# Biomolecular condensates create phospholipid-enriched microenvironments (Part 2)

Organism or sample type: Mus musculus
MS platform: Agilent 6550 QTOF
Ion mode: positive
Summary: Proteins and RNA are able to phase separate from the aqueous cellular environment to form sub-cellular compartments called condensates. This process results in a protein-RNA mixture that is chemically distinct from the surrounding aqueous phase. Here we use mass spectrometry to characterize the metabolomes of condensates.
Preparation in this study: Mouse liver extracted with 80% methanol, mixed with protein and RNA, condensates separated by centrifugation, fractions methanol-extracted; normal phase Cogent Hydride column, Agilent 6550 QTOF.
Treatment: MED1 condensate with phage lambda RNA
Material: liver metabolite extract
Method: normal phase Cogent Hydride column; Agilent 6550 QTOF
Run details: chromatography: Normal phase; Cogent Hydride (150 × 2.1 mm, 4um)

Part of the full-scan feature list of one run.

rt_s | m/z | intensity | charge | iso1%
36 | 391.3 | 1.8e5 | 1 | 27
36 | 292.1 | 1.7e5 | - | -
36 | 371.3 | 1.3e5 | - | -
36 | 129.1 | 9.4e4 | - | -
36 | 149.0 | 7.6e4 | - | -
36 | 342.0 | 6.6e4 | 1 | 20
36 | 691.0 | 6.4e4 | 1 | 24
36 | 325.3 | 3.6e4 | - | -
36 | 363.3 | 3.6e4 | - | -
36 | 1007.1 | 3.5e4 | - | -
36 | 339.3 | 3.5e4 | - | -
37 | 293.1 | 7.5e6 | 1 | 11
37 | 317.1 | 1.2e6 | 1 | 1
37 | 346.0 | 4.9e5 | 1 | 13
37 | 419.1 | 2.9e5 | 1 | 21
37 | 650.1 | 2.7e5 | 1 | 22
37 | 609.1 | 2.1e5 | 1 | 25
37 | 662.1 | 1.5e5 | 1 | 28
37 | 318.1 | 1.4e5 | 1 | 20
37 | 235.1 | 1.3e5 | 1 | 11
37 | 679.1 | 1.3e5 | 1 | 24
37 | 638.1 | 1.0e5 | 1 | 28
37 | 160.1 | 8.4e4 | - | -
37 | 451.1 | 8.0e4 | 1 | 24
37 | 269.2 | 7.1e4 | 1 | 29
37 | 187.1 | 7.1e4 | - | -
37 | 978.1 | 6.9e4 | 1 | 39
37 | 433.1 | 6.9e4 | - | -
37 | 297.2 | 5.6e4 | - | -
37 | 110.1 | 5.4e4 | - | -
37 | 285.2 | 5.3e4 | - | -
37 | 954.1 | 5.0e4 | 1 | 35
37 | 925.2 | 4.9e4 | 1 | 41
37 | 355.0 | 4.3e4 | - | -
37 | 229.1 | 4.0e4 | - | -
37 | 437.1 | 3.9e4 | 1 | 24
37 | 966.2 | 3.6e4 | - | -
37 | 181.1 | 3.4e4 | - | -
37 | 344.0 | 3.4e4 | 1 | 23
38 | 313.3 | 7.9e4 | - | -
38 | 283.2 | 6.6e4 | - | -
38 | 313.2 | 5.2e4 | - | -
38 | 132.1 | 3.4e4 | - | -
39 | 307.1 | 3.1e6 | 1 | 12
39 | 292.1 | 1.8e5 | - | -
39 | 299.3 | 7.2e4 | 1 | 23
40 | 327.3 | 6.3e4 | 1 | 25
40 | 327.3 | 4.9e4 | 1 | 32
41 | 382.0 | 4.9e4 | - | -
41 | 369.3 | 3.5e4 | - | -
42 | 186.1 | 3.8e4 | - | -
42 | 181.1 | 3.7e4 | - | -
43 | 201.1 | 4.4e5 | 1 | 16
43 | 89.1 | 2.1e5 | 1 | 6
43 | 269.2 | 8.7e4 | - | -
43 | 299.2 | 7.9e4 | 1 | 21
43 | 237.1 | 4.9e4 | - | -
43 | 200.1 | 4.8e4 | - | -
44 | 269.2 | 1.1e5 | - | -
44 | 313.3 | 8.8e4 | - | -
44 | 299.2 | 5.9e4 | - | -
45 | 255.2 | 9.9e4 | - | -
45 | 297.2 | 7.2e4 | - | -
45 | 338.3 | 4.2e4 | - | -
45 | 300.2 | 3.4e4 | - | -
46 | 341.3 | 6.5e4 | - | -
46 | 61.0 | 5.8e4 | - | -
46 | 199.2 | 3.7e4 | 1 | 23
48 | 292.1 | 1.7e5 | - | -
48 | 309.1 | 7.1e4 | - | -
49 | 341.3 | 4.6e4 | - | -
49 | 901.2 | 3.6e4 | 1 | 34
50 | 264.1 | 7.3e4 | - | -
50 | 353.3 | 3.7e4 | - | -
53 | 491.3 | 5.6e4 | - | -
54 | 415.2 | 1.1e5 | 1 | 22
54 | 257.2 | 6.2e4 | - | -
54 | 646.3 | 4.9e4 | 1 | 37
54 | 660.3 | 4.5e4 | 1 | 33
54 | 316.2 | 3.6e4 | - | -
56 | 313.3 | 9.8e4 | - | -
56 | 346.3 | 4.1e4 | - | -
57 | 353.3 | 3.9e4 | 1 | 33
57 | 388.3 | 3.7e4 | - | -
57 | 60.0 | 1.3e5 | - | -
57 | 330.3 | 5.5e4 | 1 | 21
57 | 432.2 | 5.5e4 | 1 | 29
57 | 358.3 | 4.3e4 | 1 | 30
57 | 360.3 | 4.0e4 | - | -
57 | 167.1 | 3.9e4 | - | -
57 | 370.3 | 3.5e4 | - | -
58 | 269.2 | 1.2e5 | 1 | 24
58 | 241.2 | 9.3e4 | - | -
58 | 297.3 | 8.7e4 | 1 | 27
58 | 283.2 | 8.6e4 | 1 | 22
58 | 341.3 | 7.8e4 | 1 | 14
58 | 243.2 | 6.0e4 | - | -
58 | 325.3 | 5.9e4 | 1 | 25
58 | 195.1 | 5.5e4 | - | -
58 | 343.3 | 4.9e4 | 1 | 30
58 | 655.3 | 4.8e4 | - | -
58 | 123.1 | 4.8e4 | - | -
58 | 287.2 | 4.5e4 | 1 | 20
58 | 355.3 | 4.2e4 | - | -
58 | 357.3 | 4.2e4 | - | -
58 | 300.3 | 4.2e4 | - | -
58 | 383.4 | 4.0e4 | - | -
58 | 369.3 | 3.8e4 | 1 | 36
58 | 286.2 | 3.7e4 | - | -
58 | 356.3 | 3.6e4 | - | -
59 | 251.0 | 2.1e5 | - | -
59 | 297.2 | 8.6e4 | 1 | 28
59 | 327.3 | 8.6e4 | - | -
59 | 283.3 | 8.3e4 | 1 | 23
59 | 475.3 | 8.0e4 | 1 | 31
59 | 492.3 | 7.5e4 | 1 | 30
59 | 257.2 | 6.6e4 | 1 | 21
59 | 311.3 | 6.6e4 | 1 | 24
59 | 276.2 | 5.4e4 | 1 | 21
59 | 314.3 | 4.7e4 | - | -
59 | 181.1 | 4.6e4 | - | -
59 | 253.2 | 3.6e4 | - | -
60 | 504.3 | 1.4e6 | 1 | 30
60 | 487.3 | 2.7e5 | 1 | 31
60 | 532.4 | 8.2e4 | 1 | 44
60 | 545.4 | 7.0e4 | 1 | 40
60 | 565.3 | 4.4e4 | 1 | 37
60 | 239.2 | 4.1e4 | 1 | 24
60 | 223.2 | 3.8e4 | - | -
60 | 287.2 | 3.6e4 | 1 | 26
67 | 313.3 | 9.7e4 | - | -
67 | 496.3 | 7.4e4 | 1 | 31
67 | 372.3 | 4.8e4 | - | -
67 | 316.2 | 3.8e4 | - | -
67 | 286.2 | 3.8e4 | - | -
69 | 341.3 | 7.2e4 | - | -
69 | 332.2 | 3.8e4 | 1 | 28
70 | 353.2 | 7.5e4 | - | -
70 | 273.2 | 3.6e4 | - | -
70 | 301.2 | 3.4e4 | 1 | 31
71 | 313.3 | 1.1e5 | 1 | 18
71 | 255.2 | 9.8e4 | 1 | 22
71 | 285.2 | 7.5e4 | 1 | 26
71 | 213.2 | 6.9e4 | 1 | 18
71 | 213.1 | 6.7e4 | 1 | 19
71 | 315.3 | 6.0e4 | 1 | 25
71 | 243.2 | 5.8e4 | - | -
71 | 343.3 | 4.8e4 | - | -
71 | 370.3 | 4.8e4 | - | -
71 | 342.3 | 4.3e4 | - | -
71 | 360.3 | 4.2e4 | 1 | 34
71 | 243.2 | 4.1e4 | - | -
71 | 316.3 | 4.0e4 | - | -
71 | 286.2 | 3.9e4 | - | -
71 | 302.2 | 3.7e4 | - | -
71 | 258.2 | 3.5e4 | - | -
71 | 318.2 | 3.5e4 | 1 | 33
72 | 269.2 | 1.3e5 | 1 | 21
72 | 241.2 | 1.1e5 | 1 | 21
72 | 255.2 | 1.1e5 | 1 | 20
72 | 299.3 | 1.0e5 | 1 | 17
72 | 297.3 | 8.8e4 | 1 | 29
72 | 227.2 | 8.6e4 | 1 | 18
72 | 327.3 | 8.4e4 | 1 | 18
72 | 227.2 | 7.9e4 | 1 | 20
72 | 271.2 | 7.7e4 | 1 | 18
72 | 257.2 | 6.9e4 | - | -
72 | 391.3 | 6.4e4 | - | -
72 | 131.1 | 6.0e4 | - | -
72 | 301.2 | 6.0e4 | - | -
72 | 257.2 | 5.5e4 | - | -
72 | 311.3 | 5.4e4 | - | -
72 | 246.2 | 4.9e4 | - | -
72 | 229.1 | 4.8e4 | - | -
72 | 199.1 | 4.8e4 | - | -
72 | 369.3 | 4.7e4 | - | -
72 | 325.3 | 4.5e4 | 1 | 25
72 | 209.2 | 4.5e4 | 1 | 21
72 | 344.3 | 4.4e4 | - | -
72 | 328.3 | 4.4e4 | - | -
72 | 300.3 | 4.3e4 | - | -
72 | 374.3 | 4.2e4 | - | -
72 | 260.2 | 4.2e4 | 1 | 21
72 | 346.3 | 4.2e4 | - | -
72 | 167.1 | 4.1e4 | - | -
72 | 225.1 | 4.0e4 | - | -
72 | 272.2 | 3.6e4 | - | -
72 | 345.1 | 3.6e4 | - | -
72 | 95.1 | 3.4e4 | - | -
73 | 331.1 | 1.9e5 | 1 | 12
73 | 315.1 | 1.7e5 | 1 | 9
73 | 285.2 | 9.8e4 | 1 | 20
73 | 271.2 | 7.8e4 | 1 | 18
73 | 329.1 | 6.8e4 | 1 | 23
73 | 59.1 | 6.6e4 | - | -
73 | 355.3 | 6.2e4 | - | -
73 | 329.3 | 5.6e4 | 1 | 28
73 | 330.3 | 5.4e4 | 1 | 23
73 | 339.3 | 4.8e4 | 1 | 25
73 | 211.1 | 3.9e4 | - | -
